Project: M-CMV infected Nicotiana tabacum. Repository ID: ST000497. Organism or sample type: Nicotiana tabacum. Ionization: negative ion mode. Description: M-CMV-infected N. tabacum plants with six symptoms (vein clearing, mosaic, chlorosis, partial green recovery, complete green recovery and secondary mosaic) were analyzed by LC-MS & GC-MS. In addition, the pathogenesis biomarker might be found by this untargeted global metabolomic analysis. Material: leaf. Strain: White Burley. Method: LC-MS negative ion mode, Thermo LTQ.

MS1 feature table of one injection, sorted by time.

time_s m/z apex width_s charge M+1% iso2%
216 451.3 2.3e3 3 - - -
216 872.2 1.7e3 3 1 54 26
216 469.4 1.2e3 3 - - -
217 86.2 1.3e3 10 - - -
217 935.5 1.0e3 3 - - -
217 811.3 8.5e2 4 - - -
217 866.3 7.8e2 6 - - -
217 810.5 7.7e2 3 - - -
217 436.2 7.5e2 4 - - -
217 812.1 7.4e2 6 - - -
217 399.3 5.8e2 23 - - -
217 851.4 2.8e3 5 1 56 -
217 789.2 2.1e3 3 1 54 -
217 579.2 1.3e3 4 1 47 -
217 645.3 1.1e3 2 - - -
217 642.2 1.1e3 3 - - -
217 328.2 7.8e2 3 - - -
217 455.1 7.7e2 4 - - -
218 456.8 2.2e3 4 - - -
218 454.4 8.9e2 5 - - -
218 598.1 7.2e2 8 - - -
218 601.1 3.6e3 2 1 29 -
218 228.3 3.6e3 2 - - -
218 520.2 2.5e3 2 - - -
218 410.4 2.3e3 2 - - -
218 393.3 1.2e3 2 - - -
218 379.2 1.2e3 2 - - -
218 331.3 1.1e3 2 - - -
218 541.2 1.0e3 7 - - -
218 557.2 9.7e2 4 - - -
218 494.1 9.6e2 2 - - -
218 587.2 9.1e2 2 - - -
218 495.1 8.7e2 3 - - -
218 904.5 8.2e2 2 - - -
218 787.5 7.7e2 2 - - -
218 479.3 7.5e2 6 - - -
218 915.2 7.2e2 2 1 61 -
218 887.3 6.9e2 4 1 69 -
218 522.3 6.0e2 5 - - -
218 497.1 5.8e2 3 - - -
219 859.2 3.1e3 2 - - -
219 444.4 2.6e3 2 1 32 -
219 321.2 1.5e3 2 - - -
219 323.2 1.5e3 3 - - -
219 461.4 1.5e3 2 - - -
219 865.4 1.3e3 4 - - -
219 314.8 1.3e3 6 - - -
219 493.2 1.2e3 3 - - -
219 880.9 1.2e3 3 - - -
219 391.4 1.0e3 5 - - -
219 576.6 6.1e2 3 - - -
219 858.7 3.5e3 2 - - -
219 884.0 3.4e3 3 1 49 -
219 856.6 2.6e3 3 1 85 -
219 895.3 1.8e3 2 1 47 -
219 883.3 1.4e3 3 - - -
219 864.9 1.2e3 5 - - -
219 468.6 9.6e2 5 - - -
219 551.4 5.9e2 6 - - -
220 368.3 1.6e3 2 - - -
220 483.4 8.5e2 3 - - -
220 407.3 6.9e2 3 - - -
220 986.4 6.9e2 2 1 62 -
220 585.4 1.7e3 2 - - -
220 446.4 1.6e3 3 - - -
220 742.4 1.1e3 4 - - -
220 688.3 9.0e2 8 - - -
220 575.2 6.8e2 4 - - -
221 603.2 3.3e3 2 1 38 -
221 720.4 2.9e3 3 1 57 -
221 853.4 1.7e3 5 1 61 -
221 736.4 1.4e3 2 1 41 -
221 499.3 1.2e3 3 1 42 -
221 851.4 3.9e3 2 - - -
221 221.0 3.4e3 6 - - -
221 634.5 2.1e3 4 1 38 21
221 420.4 1.8e3 2 1 43 -
221 805.4 1.3e3 3 1 39 -
221 818.8 1.2e3 2 - - -
221 758.3 7.5e2 4 - - -
221 351.3 6.9e2 3 - - -
221 349.0 6.3e2 12 - - -
222 450.3 2.4e3 3 - - -
222 250.4 2.1e3 5 - - -
222 387.2 2.0e3 3 - - -
222 265.1 7.8e2 5 - - -
222 673.4 6.6e2 4 - - -
222 443.3 5.8e2 18 - - -
222 192.3 9.8e2 7 - - -
222 781.4 8.0e2 3 - - -
222 669.9 5.8e2 6 - - -
223 652.1 1.5e3 3 1 59 -
223 517.5 7.0e2 9 - - -
223 435.2 6.4e2 6 - - -
223 687.5 6.0e2 13 - - -
223 676.4 5.8e2 7 - - -
223 847.4 2.3e3 3 1 51 -
223 341.3 1.4e3 3 - - -
223 388.9 8.3e2 4 - - -
223 402.2 7.0e2 4 - - -
224 423.9 3.6e3 2 1 25 -
224 714.3 3.1e3 2 1 39 12
224 913.2 2.2e3 2 1 53 29
224 463.3 1.3e3 5 1 32 -
224 935.0 7.8e2 2 - - -
224 929.3 6.8e2 6 1 81 -
224 586.4 6.5e2 3 - - -
224 509.3 5.6e2 7 - - -
224 371.2 1.8e3 4 - - -
224 405.2 1.3e3 3 1 29 -
225 321.2 2.9e3 3 - - -
225 449.4 1.7e3 3 - - -
225 224.2 9.2e2 7 - - -
225 727.3 8.4e2 3 1 42 -
225 791.5 6.9e2 5 - - -
225 964.6 6.5e2 3 - - -
225 953.4 6.3e2 6 - - -
225 523.2 5.9e2 16 - - -
225 243.1 2.4e3 5 - - -
225 965.4 2.2e3 3 1 54 -
225 253.1 2.0e3 3 - - -
225 787.5 8.6e2 3 - - -
225 272.4 7.6e2 3 - - -
225 396.3 6.7e2 3 - - -
225 869.5 6.7e2 9 - - -
225 518.5 5.9e2 6 - - -
225 623.3 5.7e2 19 - - -
226 938.2 3.2e3 2 1 60 22
226 587.5 1.7e3 2 1 27 -
226 391.2 1.5e3 2 - - -
226 841.4 1.1e3 3 - - -
226 593.4 6.2e2 10 - - -
226 979.0 6.2e2 7 - - -
226 831.5 8.6e2 3 - - -
226 576.7 8.2e2 3 - - -
226 409.1 8.1e2 3 - - -
226 807.5 7.1e2 3 - - -
226 316.2 6.9e2 8 - - -
226 434.7 6.0e2 4 - - -
226 695.3 5.9e2 5 - - -
226 547.4 5.9e2 9 - - -
227 289.2 3.3e3 2 - - -
227 444.4 1.2e3 3 - - -
227 465.4 7.0e2 8 - - -
227 387.3 3.2e3 3 1 33 30
227 698.4 2.4e3 3 1 41 -
227 632.4 1.9e3 7 - - -
227 533.4 1.8e3 3 - - -
227 696.4 1.7e3 3 1 52 -
227 428.4 1.1e3 3 - - -
227 395.2 6.8e2 8 - - -
227 404.4 6.7e2 5 - - -
227 326.2 5.9e2 7 - - -
228 775.5 3.9e3 3 - - -
228 281.3 1.4e3 5 - - -
228 280.5 1.4e3 2 - - -
228 325.3 1.2e3 3 - - -
228 236.2 7.9e2 21 - - -
228 314.7 7.4e2 7 - - -
228 264.9 6.8e2 2 - - -
228 400.4 6.3e2 14 - - -
229 453.3 4.3e3 2 1 24 -
229 439.2 4.3e3 3 1 18 -
229 983.2 1.0e3 4 1 69 -
229 871.3 1.0e3 3 - - -
229 897.8 3.5e3 1 - - -
229 417.3 3.5e3 3 1 24 -
229 319.2 3.0e3 2 1 14 -
229 870.6 2.4e3 2 - - -
229 441.2 2.4e3 3 1 32 -
229 872.7 2.4e3 3 - - -
229 341.4 2.2e3 2 - - -
229 825.4 1.4e3 4 1 71 -
229 329.2 1.3e3 6 - - -
229 367.3 1.2e3 3 - - -
229 443.3 1.0e3 3 - - -
229 365.3 7.1e2 2 - - -
229 878.3 7.1e2 6 - - -
229 864.4 6.8e2 5 - - -
229 894.7 6.5e2 5 - - -
230 873.3 2.8e3 2 1 41 -
230 438.9 2.1e3 4 - - -
230 717.6 1.1e3 3 - - -
230 895.9 1.1e3 3 - - -
230 475.3 8.4e2 7 - - -
230 895.2 7.9e2 3 - - -
230 652.3 7.8e2 5 - - -
230 461.3 6.9e2 4 - - -
230 917.0 6.3e2 4 - - -
230 920.0 5.6e2 6 - - -
230 636.5 2.4e3 3 1 38 -
230 884.4 1.4e3 2 - - -
230 856.7 1.2e3 5 - - -
230 339.3 1.1e3 2 - - -
230 257.3 1.1e3 3 - - -
230 383.4 7.4e2 4 - - -
230 258.5 6.1e2 15 - - -
231 793.4 3.9e3 2 1 38 15
231 633.5 8.1e2 5 - - -
231 922.3 7.5e2 3 - - -
231 520.5 7.4e2 7 - - -
231 655.4 6.1e2 4 - - -
231 144.2 3.7e3 9 - - -
231 432.2 2.7e3 2 - - -
231 527.3 2.5e3 2 1 34 17
231 391.2 1.7e3 2 1 41 -
231 739.1 1.7e3 4 - - -
231 823.4 1.6e3 2 - - -
231 415.2 1.5e3 2 - - -
231 413.1 1.4e3 3 - - -
231 96.1 1.3e3 4 - - -
231 429.3 1.1e3 2 - - -
231 407.2 1.1e3 4 1 25 -
231 466.5 6.2e2 8 - - -
231 410.7 6.2e2 3 - - -
232 515.2 1.7e3 2 - - -
232 405.3 1.6e3 3 1 22 -
232 491.2 1.1e3 4 - - -
232 516.3 9.5e2 5 - - -
232 453.3 3.4e3 2 1 30 -
232 519.4 1.3e3 6 - - -
232 603.1 6.7e2 13 - - -
233 468.4 3.2e3 3 - - -
233 543.2 2.3e3 3 1 41 -
233 537.5 1.4e3 2 1 47 24
233 586.1 1.1e3 3 - - -
233 192.2 8.8e2 9 - - -
233 317.5 7.4e2 8 - - -
233 622.5 6.4e2 5 - - -
233 524.6 6.2e2 3 - - -
233 625.3 7.5e2 2 - - -
234 449.3 2.0e3 2 - - -
234 521.3 1.8e3 5 1 36 -
234 402.2 1.8e3 3 - - -
234 849.4 1.5e3 3 - - -
234 907.2 1.2e3 4 1 59 -
234 312.3 1.2e3 3 - - -
234 315.0 1.1e3 8 - - -
234 862.4 9.2e2 2 - - -
234 456.5 8.9e2 3 - - -
234 784.5 8.4e2 4 - - -
234 871.3 8.4e2 2 - - -
234 485.0 8.3e2 4 - - -
234 827.4 3.9e3 3 1 45 -
234 250.9 2.1e3 9 - - -
234 445.3 1.3e3 3 - - -
234 843.4 1.2e3 2 1 60 -
234 865.3 9.2e2 3 - - -
234 437.3 8.9e2 4 - - -
234 867.5 8.9e2 5 1 57 -
234 569.2 8.1e2 2 1 56 -
234 732.5 7.8e2 3 - - -
234 619.3 6.5e2 6 - - -
235 859.2 3.4e3 3 1 20 -
235 277.2 2.0e3 3 1 32 -
235 111.1 1.7e3 14 - - -
235 280.6 1.1e3 4 - - -
235 755.3 8.4e2 2 - - -
235 366.9 7.7e2 5 - - -
235 431.2 7.4e2 13 - - -
235 388.7 6.4e2 6 - - -
235 648.4 6.2e2 2 - - -
235 689.4 6.2e2 4 - - -
235 334.8 6.0e2 4 - - -
235 470.4 4.9e3 2 - - -
235 451.3 2.7e3 2 1 34 -
235 254.5 2.6e3 9 - - -
235 600.3 2.2e3 3 - - -
235 659.4 1.1e3 6 - - -
235 508.2 8.9e2 2 - - -
235 660.4 7.6e2 7 - - -
235 884.3 6.7e2 5 - - -
235 316.4 5.8e2 6 - - -
236 467.4 1.4e3 3 - - -
236 329.2 1.3e3 4 - - -
236 905.2 1.1e3 3 1 85 -
236 382.2 1.1e3 2 - - -
236 518.7 9.7e2 2 - - -
236 685.4 5.7e2 7 - - -
236 512.6 5.6e2 3 - - -
236 425.0 4.4e3 2 1 25 -
236 201.1 3.0e3 2 1 18 -
236 485.2 1.7e3 2 - - -
236 424.2 1.4e3 3 - - -
236 419.3 1.2e3 2 - - -
236 861.4 1.1e3 4 - - -
236 487.3 8.6e2 4 - - -
236 222.1 8.5e2 13 - - -
236 317.2 6.7e2 4 - - -
236 351.0 6.5e2 7 - - -
236 482.6 5.7e2 4 - - -
236 328.4 5.7e2 5 - - -
237 601.4 2.5e3 3 1 34 -
237 150.1 2.2e3 24 - - -
237 249.1 2.1e3 4 - - -
237 803.4 7.8e2 5 - - -
237 258.5 7.5e2 3 - - -
237 282.3 6.5e2 4 - - -
237 687.5 5.9e2 4 - - -
237 287.2 5.7e2 17 - - -
237 853.4 2.2e3 3 - - -
237 440.9 1.0e3 2 - - -
237 641.3 5.7e2 7 - - -
237 268.2 5.7e2 5 - - -
238 237.0 1.1e3 16 - - -
238 786.5 8.7e2 4 - - -
238 327.3 8.3e2 8 - - -
238 837.4 3.4e3 4 1 44 -
238 160.3 1.4e3 8 - - -
238 375.3 9.8e2 3 - - -
238 881.5 8.5e2 3 - - -
238 476.4 8.0e2 3 - - -
238 499.3 8.0e2 4 - - -
238 525.3 7.6e2 3 - - -
238 597.5 7.1e2 11 - - -
238 659.8 6.4e2 4 - - -
238 482.2 6.3e2 3 - - -
238 657.4 6.2e2 8 - - -
238 553.0 6.1e2 6 - - -
238 556.4 6.0e2 5 - - -
239 841.3 3.9e3 3 1 44 -
239 409.2 3.3e3 3 1 43 -
239 863.3 2.0e3 2 1 60 -
239 879.4 1.1e3 2 1 45 -
239 857.3 8.6e2 5 1 65 -
239 575.6 8.5e2 4 - - -
239 901.3 7.8e2 2 - - -
239 840.5 7.3e2 3 - - -
239 945.5 6.6e2 3 - - -
239 489.4 2.6e3 2 1 34 -
239 533.4 2.4e3 3 1 39 -
239 849.4 2.2e3 2 1 46 -
239 771.4 9.6e2 3 - - -
239 785.3 6.8e2 5 - - -
240 634.5 4.8e3 5 1 35 -
240 997.3 2.0e3 4 1 36 -
240 373.2 1.6e3 12 - - -
240 443.9 1.5e3 2 - - -
240 405.3 1.5e3 3 1 31 -
240 450.2 9.3e2 6 - - -
240 595.5 6.8e2 9 - - -
240 614.6 6.1e2 2 - - -
240 422.4 2.1e3 2 1 28 -
240 655.4 1.4e3 3 1 53 -
240 96.1 1.2e3 5 - - -
240 791.3 1.1e3 4 1 73 -
240 888.5 1.0e3 3 - - -
240 486.2 6.5e2 7 - - -
240 911.1 6.4e2 5 - - -
240 678.2 5.8e2 10 - - -
240 481.3 5.6e2 3 - - -
241 419.4 1.3e3 3 1 31 -
241 576.6 1.2e3 2 1 52 -
241 560.8 7.2e2 3 - - -
241 631.3 5.7e2 7 - - -
241 173.1 2.2e3 9 - - -
241 537.5 1.0e3 5 - - -
241 569.0 8.8e2 2 - - -
241 441.3 7.9e2 3 - - -
241 434.3 6.7e2 4 - - -
241 488.3 6.3e2 4 - - -
242 967.4 2.4e3 6 - - -
242 451.3 1.7e3 3 - - -
242 673.3 1.4e3 3 - - -
242 981.2 1.3e3 3 - - -
242 391.3 1.3e3 3 - - -
242 393.3 6.6e2 8 - - -
242 278.3 6.4e2 8 - - -
242 670.4 6.1e2 2 - - -
242 902.5 6.0e2 11 - - -
242 317.0 9.6e2 5 - - -
242 623.2 7.9e2 3 - - -
243 585.1 1.3e3 4 - - -
243 338.8 1.1e3 5 - - -
243 852.5 9.2e2 2 - - -
243 818.6 8.3e2 4 - - -
243 659.2 5.6e2 3 - - -
243 265.1 3.5e3 2 1 28 -
243 447.0 1.7e3 1 - - -
243 517.4 1.6e3 3 - - -
243 518.4 8.9e2 6 - - -
243 348.1 8.7e2 2 - - -
243 682.2 6.8e2 3 - - -
243 516.6 6.6e2 12 - - -
243 605.2 6.4e2 7 - - -
243 723.2 5.6e2 8 - - -
244 264.3 1.6e3 3 - - -
244 349.1 8.5e2 3 - - -
244 334.4 7.9e2 4 - - -
244 731.1 7.4e2 7 - - -
244 326.2 7.3e2 4 - - -
244 494.4 7.3e2 9 - - -
244 492.3 7.2e2 4 - - -
244 651.3 6.7e2 7 1 64 -
244 258.9 6.6e2 12 - - -
244 357.4 1.5e3 2 - - -
244 272.9 1.1e3 14 - - -
244 769.4 9.0e2 4 - - -
244 493.3 7.4e2 5 - - -
244 303.3 6.4e2 3 - - -
